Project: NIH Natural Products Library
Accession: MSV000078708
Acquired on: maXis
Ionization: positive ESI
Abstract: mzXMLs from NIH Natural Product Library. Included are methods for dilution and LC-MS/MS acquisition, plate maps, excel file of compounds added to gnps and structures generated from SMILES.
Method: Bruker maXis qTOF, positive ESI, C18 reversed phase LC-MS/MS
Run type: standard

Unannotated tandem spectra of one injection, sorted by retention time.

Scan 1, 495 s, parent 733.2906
133.0861:553 163.1105:797 226.9529:999 309.1278:595 354.9523:500 361.2041:585 463.1864:500 647.4318:542 678.1059:521 730.5003:563

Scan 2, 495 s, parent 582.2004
158.9654:725 224.1338:757 243.1527:725 243.9417:999 248.1029:677 331.2005:790 447.2965:661 481.2859:693 577.8427:645 579.4513:645

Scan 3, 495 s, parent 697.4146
311.2955:144 357.1353:69 360.3225:999 361.3261:413 637.2810:109 653.3053:89 654.3229:86 655.3156:89 665.4286:61 694.4738:86

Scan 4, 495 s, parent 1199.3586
219.1883:833 226.9554:999 261.9176:962 268.9571:981 355.1698:925 590.1408:851 592.0909:888 676.7280:925 921.6208:833 1045.7120:944

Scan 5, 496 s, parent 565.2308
149.0962:235 156.0381:166 282.2886:384 295.0019:206 307.1329:170 469.1465:194 562.4329:170 562.5825:218 562.8469:178 563.3771:999

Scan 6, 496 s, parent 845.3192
207.1144:333 261.0711:366 279.0836:999 280.0868:483 297.0965:539 304.9742:316 561.3394:422 777.5788:305 842.6275:316 843.6195:344

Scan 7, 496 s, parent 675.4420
95.0872:161 111.1137:149 135.1153:203 198.1869:274 212.2014:208 303.3043:199 321.3163:288 338.3399:999 339.3433:297 675.4492:214

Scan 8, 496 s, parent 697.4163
135.0008:54 311.2896:107 360.3218:999 361.3261:361 637.2704:55 639.2720:53 653.3249:107 655.3212:98 656.2958:60 697.4139:68

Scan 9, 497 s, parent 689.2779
129.9935:451 226.9508:539 282.9543:500 372.9213:480 621.4201:431 660.4964:490 668.3918:490 686.4397:999 686.9448:637 687.4345:480

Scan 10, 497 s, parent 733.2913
158.9604:679 163.1103:525 209.0799:615 320.8651:525 333.0247:563 437.2302:577 516.4245:692 729.9604:666 730.9879:999 731.5745:692

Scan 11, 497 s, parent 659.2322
223.1438:768 269.1463:904 334.1141:978 353.2071:747 549.3394:852 577.4383:999 599.4365:683 600.4379:705 601.4449:810 630.6326:652

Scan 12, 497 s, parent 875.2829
265.9681:518 305.1020:828 306.1047:468 323.1153:430 471.1046:512 537.4075:771 643.4035:487 816.5498:455 872.6293:999 873.6260:835
